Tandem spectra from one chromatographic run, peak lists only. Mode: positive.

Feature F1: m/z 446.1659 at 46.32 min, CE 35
428.8936 <1000>
393.0024 <860>
205.0546 <649>
411.0175 <345>
247.0831 <271>
223.0581 <252>
428.2879 <215>
181.0918 <204>
289.2025 <199>
173.0701 <108>
375.0997 <105>
271.0236 <80>
189.0270 <71>
410.3895 <43>
356.8854 <21>

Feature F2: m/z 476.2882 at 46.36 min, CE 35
441.0038 <1000>
235.0162 <61>
278.9452 <38>
323.1446 <36>
147.0155 <30>
191.0307 <29>
399.1043 <21>

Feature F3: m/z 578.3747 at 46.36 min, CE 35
561.1465 <1000>
309.1462 <37>
353.1472 <32>
517.3026 <31>
265.0759 <27>
473.2454 <23>
220.9860 <21>

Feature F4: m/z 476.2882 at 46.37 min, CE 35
442.0791 <1000>
441.4345 <328>
235.1489 <44>
323.8703 <43>
236.0925 <43>
147.0716 <32>
280.0247 <31>
278.8809 <25>
399.9539 <25>
191.9290 <22>
322.7674 <22>

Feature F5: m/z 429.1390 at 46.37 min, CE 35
393.2060 <1000>
410.6917 <727>
411.4034 <430>
205.0252 <375>
385.2747 <164>
281.1666 <149>
282.2560 <140>
168.0298 <132>
180.9206 <128>
358.0522 <127>
343.0812 <124>
351.1888 <107>
222.8517 <100>
171.0557 <91>
184.9544 <91>
369.1551 <90>
299.2886 <89>
206.1801 <86>
344.0446 <85>
247.1540 <80>
366.4244 <80>
382.9992 <76>
255.2813 <75>
241.1146 <64>
219.1683 <59>
126.8280 <59>
249.3110 <54>
148.8670 <54>
325.0663 <50>
271.0599 <49>
401.2759 <43>

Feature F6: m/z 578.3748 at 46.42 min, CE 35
561.1423 <1000>
309.0681 <34>
265.0674 <31>
353.0695 <30>
473.1050 <27>
397.1866 <26>
517.2302 <26>
177.0981 <23>
221.1601 <20>

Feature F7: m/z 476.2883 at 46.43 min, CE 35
442.0779 <1000>
441.4627 <325>
235.9558 <47>
280.0019 <43>
234.9329 <41>
324.0446 <40>
400.0706 <28>
190.9789 <26>
191.9287 <22>
146.9569 <21>

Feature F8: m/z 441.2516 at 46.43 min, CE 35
235.0634 <1000>
146.9642 <932>
191.0485 <924>
397.3198 <740>
423.2194 <366>
144.9434 <198>
189.1445 <179>
223.0283 <175>
279.2336 <168>
289.1671 <147>
381.2725 <134>
399.0024 <125>
354.9170 <111>
205.0847 <110>
413.3668 <109>
321.1049 <100>
311.0408 <91>
277.0920 <86>
251.1958 <68>
322.9263 <66>
179.0853 <58>
233.0681 <58>
267.0498 <48>
265.1044 <46>
134.8807 <41>
319.0141 <41>
365.0742 <41>
308.9001 <40>
271.2850 <40>
295.1863 <38>
404.6971 <36>
405.3134 <35>
253.2492 <31>
368.1266 <28>
193.2069 <28>
425.7989 <27>

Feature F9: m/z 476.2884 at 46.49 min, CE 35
442.0185 <1000>
441.2853 <179>
236.0258 <37>
234.9355 <32>
324.0645 <29>
147.0315 <25>
278.8160 <23>
192.0575 <23>

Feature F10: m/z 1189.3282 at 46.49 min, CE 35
1171.3416 <1000>
1013.8634 <993>
895.1046 <859>
1056.9146 <669>

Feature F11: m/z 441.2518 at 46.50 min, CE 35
397.2607 <1000>
147.0053 <945>
191.1565 <747>
423.2671 <609>
235.0758 <593>
289.0738 <328>
189.0084 <323>
279.0512 <321>
179.0085 <210>
277.0705 <210>
205.2105 <183>
223.0503 <158>
379.3683 <153>
295.1709 <151>
232.9917 <147>
381.3100 <108>
134.9925 <99>
398.9264 <99>
213.2299 <94>
310.9272 <82>
144.9515 <82>
413.3964 <75>
297.0738 <67>
263.1382 <56>
243.1864 <55>
323.2343 <53>
286.2965 <53>
321.0966 <44>
367.8142 <39>
272.0950 <35>
424.1348 <33>
267.0061 <32>
181.1912 <31>
271.1317 <31>
395.3778 <29>
249.0672 <29>

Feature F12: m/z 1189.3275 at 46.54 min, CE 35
1171.5900 <1000>
1145.0447 <843>
719.0494 <318>
430.1519 <162>

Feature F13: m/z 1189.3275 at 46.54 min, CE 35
1058.3148 <1000>
1060.7576 <725>

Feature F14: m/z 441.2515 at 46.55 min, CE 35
146.9702 <1000>
423.1023 <954>
397.2125 <896>
289.0818 <822>
190.9624 <722>
235.0450 <722>
278.9417 <341>
205.0759 <250>
381.3557 <235>
189.0119 <198>
310.8429 <148>
178.9784 <146>
295.1407 <134>
379.2207 <119>
222.9476 <108>
144.9934 <101>
426.1381 <95>
267.0744 <93>
323.0603 <90>
399.2071 <90>
432.2773 <76>
353.4109 <72>
245.1454 <69>
355.1089 <66>
265.1442 <57>
284.2200 <56>
367.9094 <53>
309.0961 <52>
135.1342 <50>
413.3495 <50>
404.9880 <45>
398.2764 <43>
232.8932 <40>
251.0321 <38>
293.0844 <36>
318.1970 <35>

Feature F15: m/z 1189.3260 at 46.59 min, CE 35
1009.6479 <1000>
919.6814 <989>
861.3387 <934>
858.9353 <860>
495.4028 <720>
879.6207 <719>

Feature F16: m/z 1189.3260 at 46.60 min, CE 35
1147.9255 <1000>
1028.0044 <511>

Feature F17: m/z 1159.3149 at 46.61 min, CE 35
1097.3506 <1000>
1148.2195 <827>
471.4588 <602>
637.2073 <451>
1140.5271 <303>
983.5946 <291>
837.2878 <288>
959.3735 <243>

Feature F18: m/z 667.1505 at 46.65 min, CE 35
287.0595 <1000>
535.0542 <745>

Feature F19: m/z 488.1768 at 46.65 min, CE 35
307.0143 <1000>
470.9782 <113>
470.2962 <111>
453.0587 <77>
289.0800 <76>
204.9611 <74>
162.9108 <70>
469.3239 <42>
452.1816 <40>
443.1843 <36>
288.1247 <35>
435.1338 <32>
270.9406 <31>
434.3009 <28>
446.7999 <22>
427.9232 <21>

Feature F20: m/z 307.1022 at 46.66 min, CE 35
289.0893 <1000>
205.0177 <441>
144.8877 <146>
162.9269 <112>
270.9584 <109>
126.9797 <99>
261.0238 <93>
186.7854 <87>
245.0536 <76>
279.2430 <67>
108.8596 <44>
247.0940 <43>
242.8816 <42>
220.9893 <39>
270.0277 <35>
292.2827 <33>
165.0549 <31>
176.9192 <29>
183.0873 <26>
233.0428 <26>
266.1245 <22>
172.9864 <22>
251.1498 <21>
146.8474 <21>

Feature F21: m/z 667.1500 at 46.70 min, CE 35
287.0579 <1000>
535.0702 <734>

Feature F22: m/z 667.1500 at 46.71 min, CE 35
287.1313 <1000>
535.0952 <589>
536.0601 <488>
288.0937 <400>

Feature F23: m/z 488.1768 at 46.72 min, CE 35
307.0383 <1000>
471.0169 <163>
289.0255 <152>
470.2477 <133>
162.8393 <91>
452.9816 <71>
205.0776 <69>
444.2415 <53>
452.1151 <46>
248.8868 <34>
326.8533 <31>
308.1191 <26>
435.1825 <25>
457.4496 <20>

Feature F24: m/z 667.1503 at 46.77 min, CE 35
287.0678 <1000>
535.0236 <738>

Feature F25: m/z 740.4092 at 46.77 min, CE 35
687.0187 <1000>
686.3508 <149>
234.9989 <134>
722.3050 <99>
278.8673 <97>
322.9241 <76>
249.0164 <75>
293.1172 <70>
659.1156 <65>
337.0451 <60>
381.0128 <56>
367.1267 <56>
598.9271 <48>
335.0976 <44>
645.0282 <44>
425.0449 <39>
555.0428 <39>
422.8753 <38>
246.9144 <38>
511.0445 <34>
410.8892 <31>
379.1154 <29>
321.1075 <28>
643.0801 <27>
466.8051 <27>
365.0876 <24>
455.0391 <22>
233.0219 <22>
557.0726 <21>

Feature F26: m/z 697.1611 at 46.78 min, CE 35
317.1075 <1000>
565.0474 <310>
611.1351 <91>
302.1172 <54>
479.1133 <45>
521.1461 <41>

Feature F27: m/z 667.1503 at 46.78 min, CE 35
287.0546 <1000>
536.0508 <703>
535.0589 <585>
288.0888 <567>

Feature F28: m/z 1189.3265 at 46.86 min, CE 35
629.3995 <1000>
1039.3300 <821>
1078.9528 <748>
1014.6252 <490>
760.9962 <432>
1160.5145 <400>
569.0627 <399>
1170.8057 <272>

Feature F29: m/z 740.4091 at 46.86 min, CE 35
687.0135 <1000>
686.4040 <137>
234.9904 <131>
722.2905 <108>
278.9574 <104>
644.9711 <84>
322.9788 <82>
248.9488 <69>
336.9590 <67>
367.1375 <66>
381.1038 <62>
335.0464 <61>
292.9244 <56>
659.1254 <48>
411.0306 <45>
598.8184 <39>
425.1729 <39>
247.0570 <38>
466.9228 <37>
510.9746 <32>
422.8975 <32>
321.2308 <28>
554.9709 <27>
513.0440 <26>
379.0618 <24>
468.9802 <24>
643.1610 <23>
601.0391 <21>
556.9326 <21>
276.9933 <20>

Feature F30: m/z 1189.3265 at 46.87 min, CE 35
1174.4502 <1000>
1015.0671 <848>
610.2795 <341>
1129.3071 <339>
1159.4933 <262>
1141.7943 <203>

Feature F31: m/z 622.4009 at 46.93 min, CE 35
605.1765 <1000>
309.0564 <43>
265.0454 <41>
561.1270 <34>
353.1012 <28>
221.1357 <25>
517.2589 <24>
397.0424 <22>

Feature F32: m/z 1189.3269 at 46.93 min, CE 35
1172.6621 <1000>
1163.5867 <929>
1146.9902 <728>
829.2626 <663>
782.2858 <361>
509.2950 <285>

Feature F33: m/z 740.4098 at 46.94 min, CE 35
686.9578 <1000>
722.3130 <101>
235.0428 <93>
278.8422 <85>
686.1568 <80>
367.0734 <73>
323.0117 <70>
380.9698 <62>
337.0326 <60>
248.9749 <58>
659.0058 <55>
645.0699 <54>
292.9856 <50>
424.9384 <48>
247.0176 <42>
335.0944 <42>
642.9384 <41>
598.8250 <36>
410.9938 <36>
378.8010 <31>
277.0034 <26>
365.1270 <22>
510.9743 <20>

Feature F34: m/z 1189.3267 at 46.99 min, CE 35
979.0787 <1000>
374.2104 <998>
1051.2192 <672>
1145.2673 <547>

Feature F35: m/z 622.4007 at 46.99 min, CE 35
605.1914 <1000>
265.0359 <38>
309.1286 <38>
561.2120 <34>
353.2106 <27>
221.0088 <26>
517.2422 <25>
397.0182 <23>

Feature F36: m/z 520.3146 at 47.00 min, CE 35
485.0281 <1000>
235.0352 <124>
484.3939 <105>
190.9992 <94>
278.8978 <81>
366.9692 <65>
323.0795 <56>
442.8986 <30>
365.1400 <20>

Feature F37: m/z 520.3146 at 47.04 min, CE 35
484.9750 <1000>
235.0446 <126>
278.8666 <82>
191.0381 <77>
366.9406 <69>
322.8875 <50>
147.0683 <27>
442.9564 <25>

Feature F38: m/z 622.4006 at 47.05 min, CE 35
605.1443 <1000>
309.2062 <37>
265.0496 <36>
517.1463 <33>
353.0617 <31>
561.2350 <25>
397.1697 <23>
221.0778 <22>

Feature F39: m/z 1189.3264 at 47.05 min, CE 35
933.7445 <1000>
791.4147 <772>
1127.7791 <232>
861.0974 <129>

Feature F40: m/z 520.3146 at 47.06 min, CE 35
486.0196 <1000>
485.1808 <252>
234.8963 <90>
236.0497 <58>
324.0374 <50>
368.0607 <49>
279.0677 <49>
190.9621 <47>
280.0388 <45>
192.1111 <36>
323.0311 <28>
367.1705 <27>
443.4965 <23>

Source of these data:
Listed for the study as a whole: Petroselinum crispum, blank sample
Acquired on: LTQ-FT (Thermo Fisher Scientific)
This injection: tissue: shoot; treatment: greenhouse grown, 15N labeled; cultivar: Paramount; organism: Petroselinum crispum
Dataset: LC-MS analysis of parsley
